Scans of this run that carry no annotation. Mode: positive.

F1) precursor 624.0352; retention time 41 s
622.029 , 100 | 540.006 , 17 | 475.987 , 7 | 477.989 , 6 | 558.013 , 5 | 455.986 , 5 | 393.971 , 4 | 541.004 , 4 | 624.034 , 4 | 415.969 , 3 | 413.975 , 3 | 331.955 , 2 | 351.960 , 2 | 269.933 , 2 | 291.947 , 2 | 311.946 , 2 | 478.987 , 1 | 373.967 , 1 | 457.991 , 1 | 602.021 , 1 | 333.949 , 1 | 289.945 , 1

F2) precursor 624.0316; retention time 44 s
622.028 , 100 | 540.007 , 13 | 477.991 , 8 | 393.968 , 5 | 455.987 , 4 | 558.016 , 4 | 475.991 , 3 | 287.944 , 3 | 413.972 , 3 | 415.969 , 3 | 624.036 , 3 | 351.960 , 2 | 541.006 , 2 | 289.940 , 2 | 373.958 , 2 | 331.952 , 2 | 186.963 , 2 | 291.944 , 2 | 457.978 , 2 | 311.944 , 1 | 309.955 , 1 | 394.973 , 1

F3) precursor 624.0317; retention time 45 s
622.029 , 100 | 540.007 , 17 | 477.986 , 9 | 558.010 , 5 | 393.970 , 5 | 475.991 , 4 | 624.040 , 3 | 455.990 , 3 | 457.986 , 3 | 415.973 , 3 | 413.974 , 3 | 541.006 , 2 | 287.949 , 2 | 331.951 , 2 | 329.956 , 2 | 373.961 , 2 | 333.943 , 2 | 494.006 , 2 | 351.959 , 1 | 274.927 , 1 | 204.974 , 1

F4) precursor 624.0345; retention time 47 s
622.029 , 100 | 540.005 , 22 | 477.989 , 7 | 558.015 , 6 | 393.968 , 5 | 475.992 , 4 | 413.973 , 4 | 624.029 , 3 | 541.011 , 3 | 351.956 , 3 | 415.971 , 3 | 331.951 , 2 | 289.946 , 2 | 329.958 , 2 | 455.987 , 2 | 269.935 , 2 | 274.932 , 2 | 245.934 , 2 | 394.972 , 2 | 457.982 , 2 | 309.950 , 2 | 247.935 , 2

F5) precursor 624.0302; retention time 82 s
622.029 , 100 | 540.003 , 15 | 477.988 , 6 | 558.013 , 6 | 475.994 , 5 | 455.987 , 5 | 393.969 , 5 | 413.975 , 4 | 331.955 , 3 | 415.969 , 3 | 541.004 , 2 | 456.980 , 2 | 287.943 , 2 | 333.947 , 2 | 624.036 , 2 | 289.939 , 2 | 329.951 , 2 | 457.984 , 2 | 559.017 , 2 | 371.963 , 2 | 395.963 , 1 | 186.960 , 1

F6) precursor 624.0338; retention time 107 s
622.030 , 100 | 540.007 , 20 | 477.987 , 7 | 558.016 , 5 | 413.974 , 4 | 331.954 , 4 | 475.990 , 4 | 393.972 , 3 | 289.941 , 3 | 455.988 , 2 | 457.980 , 2 | 624.034 , 2 | 415.972 , 2 | 351.961 , 2 | 291.941 , 2 | 247.934 , 1 | 541.013 , 1 | 269.938 , 1 | 354.935 , 1 | 602.015 , 1 | 373.961 , 1 | 125.992 , 1

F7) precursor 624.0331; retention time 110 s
622.030 , 100 | 540.005 , 13 | 477.987 , 7 | 558.014 , 5 | 393.970 , 4 | 475.987 , 4 | 415.969 , 3 | 624.035 , 3 | 413.973 , 3 | 455.985 , 2 | 540.998 , 2 | 353.956 , 2 | 208.964 , 2 | 247.932 , 2 | 331.954 , 2 | 602.024 , 2 | 291.934 , 1 | 333.953 , 1 | 274.934 , 1 | 289.945 , 1 | 288.930 , 1 | 309.948 , 1

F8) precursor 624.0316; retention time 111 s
622.029 , 100 | 540.005 , 19 | 477.989 , 6 | 558.014 , 6 | 475.992 , 6 | 393.968 , 5 | 455.987 , 5 | 415.968 , 4 | 413.975 , 3 | 331.954 , 3 | 269.938 , 3 | 289.940 , 3 | 290.925 , 3 | 351.960 , 2 | 125.992 , 2 | 624.032 , 2 | 311.946 , 2 | 291.938 , 2 | 245.939 , 2 | 349.961 , 2 | 329.959 , 2 | 541.005 , 2

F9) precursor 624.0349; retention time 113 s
622.029 , 100 | 540.005 , 19 | 558.016 , 7 | 477.988 , 6 | 475.995 , 5 | 393.970 , 4 | 541.008 , 4 | 413.974 , 4 | 351.964 , 4 | 455.988 , 4 | 624.033 , 3 | 331.954 , 3 | 415.974 , 3 | 291.941 , 2 | 457.980 , 2 | 352.948 , 2 | 289.941 , 2 | 309.948 , 2 | 247.930 , 2 | 538.009 , 2 | 311.946 , 2 | 186.962 , 2

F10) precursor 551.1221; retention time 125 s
163.038 , 100 | 411.058 , 14 | 145.028 , 12 | 387.059 , 10 | 429.070 , 8 | 164.040 , 7 | 393.044 , 6 | 231.014 , 5 | 405.069 , 5 | 135.044 , 5 | 213.006 , 4

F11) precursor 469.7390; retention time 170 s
390.176 , 100 | 460.734 , 60 | 390.677 , 48 | 461.235 , 28 | 391.181 , 24 | 461.737 , 22 | 253.196 , 17 | 412.319 , 12 | 391.685 , 11 | 462.240 , 11 | 157.100 , 10 | 430.331 , 10 | 145.049 , 9 | 469.742 , 8 | 271.206 , 8 | 133.100 , 7 | 147.115 , 6 | 431.333 , 6 | 452.221 , 6 | 163.059 , 5 | 254.196 , 5 | 121.099 , 5

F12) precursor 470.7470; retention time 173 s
391.183 , 100 | 461.741 , 39 | 391.686 , 38 | 462.242 , 21 | 392.185 , 12 | 161.131 , 10 | 470.748 , 9 | 462.742 , 9 | 273.221 , 7 | 145.049 , 7 | 414.333 , 6 | 432.347 , 6 | 255.210 , 5 | 127.039 , 5 | 390.177 , 5 | 392.689 , 3 | 415.336 , 3 | 145.101 , 3 | 433.350 , 3 | 433.214 , 3 | 163.058 , 3 | 424.215 , 2

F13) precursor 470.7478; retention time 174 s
391.184 , 100 | 461.741 , 48 | 391.686 , 42 | 462.243 , 27 | 161.132 , 12 | 392.187 , 12 | 470.745 , 10 | 414.338 , 10 | 462.744 , 10 | 432.347 , 8 | 255.209 , 5 | 145.050 , 5 | 273.222 , 4 | 147.117 , 4 | 447.230 , 4 | 127.040 , 3 | 453.230 , 3 | 163.057 , 3 | 460.731 , 3 | 433.213 , 3 | 131.083 , 3 | 347.096 , 3

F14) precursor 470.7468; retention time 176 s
391.184 , 100 | 461.743 , 75 | 391.686 , 46 | 462.245 , 34 | 470.744 , 26 | 161.131 , 19 | 255.212 , 15 | 414.334 , 14 | 127.038 , 13 | 390.179 , 11 | 432.345 , 11 | 121.103 , 10 | 97.028 , 9 | 405.201 , 9 | 149.099 , 9 | 453.732 , 9 | 462.743 , 9 | 145.049 , 8 | 392.191 , 8 | 390.674 , 8 | 256.215 , 7 | 463.230 , 6

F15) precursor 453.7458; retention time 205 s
453.746 , 100 | 414.336 , 22 | 415.339 , 9 | 382.178 , 7 | 253.194 , 6 | 445.233 , 4 | 129.055 , 3 | 382.682 , 3 | 157.101 , 3 | 444.738 , 3 | 147.116 , 2 | 271.207 , 2 | 380.717 , 2 | 145.048 , 2 | 396.324 , 2 | 114.092 , 2 | 445.735 , 2 | 133.101 , 1 | 159.116 , 1 | 121.100 , 1 | 124.112 , 1 | 416.345 , 1

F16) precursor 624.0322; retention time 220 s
622.029 , 100 | 540.005 , 17 | 477.990 , 9 | 393.970 , 7 | 475.993 , 5 | 415.974 , 4 | 351.955 , 4 | 558.012 , 4 | 541.007 , 4 | 413.977 , 4 | 455.987 , 3 | 624.029 , 2 | 291.939 , 2 | 290.924 , 2 | 289.944 , 2 | 288.935 , 2 | 457.989 , 2 | 287.948 , 1 | 331.954 , 1 | 496.006 , 1 | 478.985 , 1

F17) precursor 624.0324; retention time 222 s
622.028 , 100 | 540.005 , 18 | 477.992 , 6 | 475.993 , 6 | 558.017 , 5 | 393.971 , 4 | 331.954 , 4 | 413.977 , 4 | 541.010 , 4 | 455.987 , 4 | 415.974 , 3 | 351.957 , 3 | 289.944 , 2 | 624.033 , 2 | 269.936 , 2 | 291.941 , 2 | 349.966 , 2 | 125.988 , 2 | 391.980 , 2 | 352.939 , 2 | 559.022 , 2

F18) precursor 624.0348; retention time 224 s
622.028 , 100 | 540.004 , 23 | 558.018 , 8 | 477.990 , 8 | 351.955 , 6 | 331.950 , 5 | 624.030 , 5 | 413.974 , 5 | 541.006 , 5 | 415.970 , 5 | 393.971 , 4 | 455.986 , 4 | 475.996 , 4 | 329.956 , 3 | 168.000 , 2 | 292.922 , 2 | 352.939 , 2 | 333.947 , 2 | 274.930 , 2 | 289.949 , 2 | 125.991 , 2 | 248.914 , 2

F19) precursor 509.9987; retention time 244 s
344.279 , 100 | 326.266 , 56 | 252.232 , 51 | 147.044 , 31 | 345.284 , 25 | 508.325 , 18 | 327.271 , 14 | 165.054 , 14 | 270.244 , 13 | 362.286 , 10 | 282.245 , 8 | 346.284 , 8 | 253.234 , 8 | 490.310 , 5 | 109.102 , 5

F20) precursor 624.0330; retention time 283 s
622.029 , 100 | 540.005 , 21 | 558.020 , 11 | 393.970 , 6 | 455.988 , 6 | 475.994 , 6 | 477.991 , 6 | 415.971 , 4 | 333.948 , 4 | 413.978 , 3 | 331.954 , 3 | 395.960 , 3 | 494.009 , 3 | 287.945 , 3 | 478.987 , 3 | 624.028 , 3 | 351.959 , 2 | 541.011 , 2 | 559.017 , 2 | 457.979 , 2 | 248.979 , 2 | 245.937 , 2

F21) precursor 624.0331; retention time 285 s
622.028 , 100 | 540.003 , 16 | 477.988 , 8 | 475.994 , 6 | 558.012 , 6 | 393.970 , 5 | 413.976 , 5 | 455.986 , 5 | 415.972 , 5 | 624.035 , 5 | 331.953 , 4 | 541.009 , 3 | 478.990 , 3 | 329.959 , 3 | 542.004 , 3 | 349.965 , 3 | 125.991 , 3 | 311.946 , 2 | 269.936 , 2 | 291.941 , 2 | 290.930 , 2 | 351.958 , 2

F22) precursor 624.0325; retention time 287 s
622.029 , 100 | 540.008 , 16 | 477.987 , 8 | 558.013 , 4 | 415.970 , 3 | 475.998 , 3 | 624.032 , 3 | 289.940 , 3 | 413.980 , 3 | 393.970 , 3 | 391.981 , 3 | 455.988 , 2 | 351.959 , 2 | 331.954 , 2 | 291.931 , 2 | 352.938 , 2 | 541.011 , 2

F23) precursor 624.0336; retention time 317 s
622.028 , 100 | 540.006 , 20 | 393.969 , 6 | 477.989 , 6 | 558.016 , 5 | 475.990 , 4 | 413.975 , 4 | 455.987 , 4 | 622.116 , 3 | 351.962 , 3 | 541.008 , 3 | 245.941 , 2 | 415.969 , 2 | 624.030 , 2 | 290.926 , 2 | 125.989 , 2 | 391.975 , 2 | 411.981 , 2 | 311.947 , 2 | 287.945 , 2 | 331.952 , 2 | 495.990 , 2

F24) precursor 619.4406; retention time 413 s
540.006 , 100 | 477.987 , 48 | 558.017 , 45 | 475.992 , 34 | 415.974 , 27 | 619.435 , 23 | 331.952 , 20 | 541.009 , 15 | 351.960 , 15 | 395.954 , 15

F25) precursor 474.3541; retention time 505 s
474.353 , 100 | 362.229 , 17 | 363.230 , 5

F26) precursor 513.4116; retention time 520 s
513.411 , 100 | 426.807 , 4

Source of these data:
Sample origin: Solanum umbelliferum
Acquired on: maXis
Study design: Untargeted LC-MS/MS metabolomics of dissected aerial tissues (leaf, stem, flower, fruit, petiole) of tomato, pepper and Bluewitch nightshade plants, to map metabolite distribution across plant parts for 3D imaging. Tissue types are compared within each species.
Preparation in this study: Tissue extracted in 2:2:1 ethyl acetate:methanol:water with bead beating, dried, resuspended in 9:1 methanol:water; C18 Kinetex UHPLC, water/acetonitrile formic acid gradient, Bruker maXis QTOF ESI positive DDA.
Sample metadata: material: stem; method: maXis QTOF, C18, positive mode
Data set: 3D Nightshade MaXis
Tags: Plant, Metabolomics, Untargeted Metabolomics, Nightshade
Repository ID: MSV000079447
